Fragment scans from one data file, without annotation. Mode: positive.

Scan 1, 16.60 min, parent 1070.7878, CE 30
m/z: 110.0674; height: 100
m/z: 263.1363; height: 87
m/z: 400.1955; height: 33
m/z: 382.1849; height: 28
m/z: 70.0611; height: 18
m/z: 235.1159; height: 15
m/z: 301.1268; height: 13
m/z: 930.4747; height: 12
m/z: 930.7253; height: 12
m/z: 351.1749; height: 11
m/z: 364.1743; height: 10
m/z: 273.1316; height: 9
m/z: 264.1395; height: 9
m/z: 186.1205; height: 8

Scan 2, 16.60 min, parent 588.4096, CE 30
m/z: 588.4091; height: 100
m/z: 70.0640; height: 1
m/z: 110.0705; height: 1
m/z: 80.9466; height: 1

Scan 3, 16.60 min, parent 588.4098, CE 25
m/z: 588.4091; height: 100
m/z: 70.0641; height: 1

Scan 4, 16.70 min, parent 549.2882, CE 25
m/z: 197.1282; height: 100
m/z: 86.0961; height: 50
m/z: 84.0440; height: 32
m/z: 101.0706; height: 28
m/z: 391.8606; height: 22
m/z: 324.6656; height: 21
m/z: 129.1019; height: 20
m/z: 215.1387; height: 20
m/z: 225.1231; height: 20
m/z: 353.1817; height: 17
m/z: 482.2193; height: 14
m/z: 392.1951; height: 13
m/z: 102.0546; height: 11
m/z: 198.1317; height: 11

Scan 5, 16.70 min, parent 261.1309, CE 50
m/z: 56.9642; height: 100
m/z: 84.9592; height: 87
m/z: 135.0324; height: 53
m/z: 129.9020; height: 40
m/z: 133.0168; height: 30
m/z: 147.9127; height: 30
m/z: 93.0568; height: 27
m/z: 165.9233; height: 26
m/z: 111.8914; height: 26
m/z: 117.0218; height: 22
m/z: 115.0061; height: 21
m/z: 261.1308; height: 17
m/z: 153.0430; height: 16
m/z: 102.9697; height: 13

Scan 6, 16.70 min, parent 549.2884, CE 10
m/z: 546.4539; height: 100
m/z: 546.6207; height: 94
m/z: 549.2883; height: 85
m/z: 546.2868; height: 61
m/z: 546.7876; height: 61
m/z: 546.9545; height: 31
m/z: 547.1214; height: 15
m/z: 547.2874; height: 5

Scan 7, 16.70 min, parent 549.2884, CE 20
m/z: 546.4533; height: 100
m/z: 546.6202; height: 93
m/z: 197.1280; height: 60
m/z: 546.7871; height: 59
m/z: 546.2865; height: 55
m/z: 546.9540; height: 31
m/z: 543.6163; height: 30
m/z: 543.7832; height: 27
m/z: 353.1816; height: 22
m/z: 543.4498; height: 20
m/z: 543.9501; height: 18
m/z: 225.1230; height: 17
m/z: 101.0704; height: 16
m/z: 324.6656; height: 15

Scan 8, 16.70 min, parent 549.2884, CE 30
m/z: 197.1286; height: 100
m/z: 86.0966; height: 100
m/z: 84.0446; height: 62
m/z: 129.1023; height: 52
m/z: 101.0711; height: 34
m/z: 70.0653; height: 29
m/z: 84.0809; height: 28
m/z: 215.1391; height: 25
m/z: 324.6659; height: 21
m/z: 102.0551; height: 18
m/z: 391.8609; height: 18
m/z: 225.1234; height: 17
m/z: 129.0660; height: 14
m/z: 482.2196; height: 13

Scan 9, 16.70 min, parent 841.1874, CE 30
m/z: 841.1874; height: 100
m/z: 201.0857; height: 93
m/z: 246.1548; height: 59
m/z: 86.0950; height: 54
m/z: 173.0907; height: 44
m/z: 324.6649; height: 42
m/z: 681.3671; height: 26
m/z: 110.0699; height: 25
m/z: 751.3913; height: 24
m/z: 687.3450; height: 24
m/z: 389.1863; height: 23
m/z: 242.1486; height: 22
m/z: 837.1831; height: 21
m/z: 713.3596; height: 21

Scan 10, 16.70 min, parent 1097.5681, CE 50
m/z: 110.0715; height: 100
m/z: 70.0654; height: 86
m/z: 84.0446; height: 81
m/z: 86.0966; height: 70
m/z: 84.0810; height: 59
m/z: 129.1024; height: 53
m/z: 101.0712; height: 51
m/z: 215.1392; height: 47
m/z: 197.1286; height: 30
m/z: 115.0868; height: 22
m/z: 102.0551; height: 20
m/z: 183.1494; height: 20
m/z: 129.0660; height: 18
m/z: 267.1090; height: 17

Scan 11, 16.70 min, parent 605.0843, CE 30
m/z: 229.1547; height: 100
m/z: 173.0922; height: 90
m/z: 201.0871; height: 63
m/z: 86.0967; height: 43
m/z: 102.0552; height: 28
m/z: 155.0817; height: 25
m/z: 70.0654; height: 24
m/z: 316.1866; height: 16
m/z: 230.1583; height: 11
m/z: 264.2690; height: 8
m/z: 242.1499; height: 8
m/z: 84.0446; height: 7
m/z: 185.0921; height: 6
m/z: 174.0957; height: 6

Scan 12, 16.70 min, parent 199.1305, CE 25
m/z: 114.9713; height: 100
m/z: 199.1305; height: 42
m/z: 153.9558; height: 24
m/z: 137.9873; height: 21
m/z: 55.9340; height: 17
m/z: 135.9452; height: 11
m/z: 176.9720; height: 9
m/z: 125.9608; height: 8
m/z: 158.9612; height: 5
m/z: 74.0961; height: 5
m/z: 125.0023; height: 4
m/z: 128.9506; height: 3

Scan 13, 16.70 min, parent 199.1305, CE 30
m/z: 114.9713; height: 100
m/z: 55.9340; height: 43
m/z: 153.9558; height: 24
m/z: 137.9873; height: 18
m/z: 135.9452; height: 14
m/z: 199.1306; height: 12
m/z: 125.9608; height: 9
m/z: 90.9474; height: 6
m/z: 74.0960; height: 5
m/z: 125.0023; height: 4
m/z: 72.9368; height: 4
m/z: 176.9719; height: 4
m/z: 107.9502; height: 4
m/z: 158.9613; height: 4

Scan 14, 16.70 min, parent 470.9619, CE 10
m/z: 468.5324; height: 100
m/z: 468.6756; height: 93
m/z: 468.8189; height: 63
m/z: 468.3892; height: 61
m/z: 70.0653; height: 41
m/z: 470.9620; height: 40
m/z: 86.0966; height: 33
m/z: 468.9617; height: 32
m/z: 434.8417; height: 25
m/z: 438.4439; height: 24
m/z: 438.2429; height: 21
m/z: 435.0423; height: 18
m/z: 469.1050; height: 13
m/z: 466.1023; height: 12

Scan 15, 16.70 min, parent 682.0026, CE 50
m/z: 70.0644; height: 100
m/z: 110.0706; height: 60
m/z: 86.0957; height: 34
m/z: 197.1279; height: 19
m/z: 196.1438; height: 18
m/z: 84.0437; height: 17
m/z: 225.1228; height: 16
m/z: 86.0593; height: 15
m/z: 171.0758; height: 14
m/z: 263.1383; height: 13
m/z: 310.1392; height: 12
m/z: 213.0865; height: 11
m/z: 214.1544; height: 9
m/z: 83.0597; height: 9

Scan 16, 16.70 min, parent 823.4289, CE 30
m/z: 215.1391; height: 100
m/z: 246.1561; height: 66
m/z: 101.0711; height: 46
m/z: 324.6658; height: 43
m/z: 110.0714; height: 42
m/z: 84.0446; height: 29
m/z: 86.0966; height: 28
m/z: 197.1286; height: 27
m/z: 225.1235; height: 21
m/z: 129.1023; height: 20
m/z: 353.1820; height: 20
m/z: 389.1873; height: 20
m/z: 267.1090; height: 20
m/z: 823.4293; height: 19

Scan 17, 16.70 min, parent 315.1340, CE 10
m/z: 315.1339; height: 100
m/z: 250.9008; height: 4
m/z: 232.9280; height: 3
m/z: 274.9500; height: 2
m/z: 268.9116; height: 2
m/z: 273.9546; height: 2
m/z: 214.9174; height: 2
m/z: 287.8849; height: 2
m/z: 232.8903; height: 1
m/z: 292.9604; height: 1
m/z: 250.9383; height: 1
m/z: 251.8992; height: 1

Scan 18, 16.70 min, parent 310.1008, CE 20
m/z: 310.1008; height: 100
m/z: 267.0587; height: 30
m/z: 286.9187; height: 7
m/z: 268.9537; height: 3
m/z: 268.0618; height: 2
m/z: 263.9485; height: 2
m/z: 201.9477; height: 2
m/z: 206.9977; height: 2
m/z: 245.0696; height: 2
m/z: 282.1062; height: 2
m/z: 245.9377; height: 2
m/z: 80.9478; height: 1
m/z: 286.9639; height: 1
m/z: 246.9052; height: 1

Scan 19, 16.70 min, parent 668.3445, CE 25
m/z: 668.3435; height: 100
m/z: 615.0711; height: 32
m/z: 129.1007; height: 28
m/z: 614.8206; height: 25
m/z: 615.3216; height: 22
m/z: 664.0922; height: 13
m/z: 615.5722; height: 13
m/z: 664.3421; height: 11
m/z: 120.0791; height: 10
m/z: 187.1063; height: 10
m/z: 352.1603; height: 10
m/z: 628.3297; height: 9
m/z: 110.0696; height: 9
m/z: 663.8412; height: 9

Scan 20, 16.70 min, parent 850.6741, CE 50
m/z: 86.0935; height: 100
m/z: 70.0622; height: 90
m/z: 102.0521; height: 52
m/z: 173.0894; height: 51
m/z: 84.0415; height: 49
m/z: 110.0685; height: 48
m/z: 84.0778; height: 36
m/z: 201.0845; height: 35
m/z: 129.0995; height: 28
m/z: 101.0681; height: 27
m/z: 246.1538; height: 21
m/z: 155.0789; height: 20
m/z: 112.0841; height: 19
m/z: 115.0838; height: 19

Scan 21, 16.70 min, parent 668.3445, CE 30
m/z: 129.0995; height: 100
m/z: 120.0780; height: 39
m/z: 110.0685; height: 36
m/z: 403.1809; height: 32
m/z: 86.0936; height: 28
m/z: 187.1052; height: 26
m/z: 84.0779; height: 24
m/z: 628.3296; height: 20
m/z: 352.1598; height: 19
m/z: 226.1527; height: 17
m/z: 615.0708; height: 16
m/z: 101.0681; height: 16
m/z: 227.1004; height: 15
m/z: 70.0622; height: 15

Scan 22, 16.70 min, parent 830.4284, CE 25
m/z: 129.1026; height: 100
m/z: 226.0825; height: 47
m/z: 244.0931; height: 43
m/z: 826.1759; height: 37
m/z: 204.1345; height: 37
m/z: 826.4262; height: 33
m/z: 102.0554; height: 26
m/z: 297.1196; height: 24
m/z: 317.2187; height: 22
m/z: 826.6763; height: 22
m/z: 825.9266; height: 18
m/z: 499.1785; height: 15
m/z: 84.0448; height: 15
m/z: 86.0968; height: 14

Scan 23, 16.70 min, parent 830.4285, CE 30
m/z: 129.1026; height: 100
m/z: 226.0825; height: 34
m/z: 204.1345; height: 34
m/z: 244.0930; height: 24
m/z: 102.0553; height: 22
m/z: 86.0968; height: 21
m/z: 84.0812; height: 21
m/z: 84.0448; height: 19
m/z: 297.1196; height: 17
m/z: 317.2186; height: 12
m/z: 242.1866; height: 11
m/z: 499.1784; height: 10
m/z: 199.0717; height: 10
m/z: 269.1247; height: 9

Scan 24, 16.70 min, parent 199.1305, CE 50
m/z: 55.9339; height: 100
m/z: 72.9367; height: 46
m/z: 114.9712; height: 19
m/z: 90.9474; height: 17
m/z: 71.9288; height: 13
m/z: 56.9643; height: 8
m/z: 125.9608; height: 7
m/z: 113.9633; height: 7
m/z: 89.9395; height: 6
m/z: 97.0072; height: 6
m/z: 107.9501; height: 5
m/z: 108.9579; height: 4
m/z: 131.9740; height: 4
m/z: 84.9593; height: 4

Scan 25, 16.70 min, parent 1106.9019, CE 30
m/z: 129.1026; height: 100
m/z: 204.1346; height: 43
m/z: 84.0812; height: 32
m/z: 226.0825; height: 22
m/z: 244.0931; height: 21
m/z: 242.1866; height: 15
m/z: 86.0969; height: 13
m/z: 297.1196; height: 13
m/z: 317.2186; height: 12
m/z: 102.0554; height: 11
m/z: 84.0449; height: 9
m/z: 187.1081; height: 9
m/z: 499.1785; height: 8
m/z: 412.1466; height: 6

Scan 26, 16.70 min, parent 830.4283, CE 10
m/z: 830.4290; height: 100
m/z: 826.1766; height: 5
m/z: 826.4289; height: 4
m/z: 825.9250; height: 3
m/z: 826.6767; height: 2

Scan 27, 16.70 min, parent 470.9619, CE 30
m/z: 70.0653; height: 100
m/z: 86.0966; height: 63
m/z: 197.1286; height: 36
m/z: 84.0446; height: 32
m/z: 84.0809; height: 18
m/z: 446.7010; height: 15
m/z: 101.0711; height: 13
m/z: 102.0550; height: 13
m/z: 141.0660; height: 10
m/z: 215.1389; height: 10
m/z: 159.0764; height: 10
m/z: 129.1024; height: 10
m/z: 153.1021; height: 9
m/z: 171.1129; height: 8

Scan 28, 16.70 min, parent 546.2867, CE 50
m/z: 86.0964; height: 100
m/z: 84.0444; height: 89
m/z: 70.0651; height: 86
m/z: 84.0808; height: 58
m/z: 110.0712; height: 53
m/z: 129.1022; height: 42
m/z: 197.1284; height: 34
m/z: 101.0709; height: 23
m/z: 183.1492; height: 13
m/z: 102.0549; height: 13
m/z: 129.0658; height: 12
m/z: 157.0970; height: 9
m/z: 240.1341; height: 8
m/z: 246.1561; height: 7

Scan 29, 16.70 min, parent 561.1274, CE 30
m/z: 86.0941; height: 100
m/z: 173.0901; height: 93
m/z: 201.0851; height: 53
m/z: 102.0526; height: 51
m/z: 129.1001; height: 32
m/z: 155.0795; height: 28
m/z: 324.6646; height: 24
m/z: 391.8599; height: 20
m/z: 131.1158; height: 17
m/z: 84.0421; height: 16
m/z: 242.1483; height: 15
m/z: 84.0785; height: 15
m/z: 215.1373; height: 13
m/z: 482.2192; height: 12

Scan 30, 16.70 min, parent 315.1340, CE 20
m/z: 315.1340; height: 100
m/z: 232.9283; height: 5
m/z: 214.9176; height: 4
m/z: 250.9009; height: 3
m/z: 287.1387; height: 2
m/z: 297.1236; height: 2
m/z: 218.0812; height: 1
m/z: 232.8903; height: 1
m/z: 250.9387; height: 1
m/z: 300.1106; height: 1
m/z: 251.0592; height: 1
m/z: 251.8989; height: 1
m/z: 268.9114; height: 1
m/z: 269.0697; height: 1

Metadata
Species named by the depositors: Homo sapiens
Data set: Recurrent unidentified spectra of human plasma (consensus spectra)
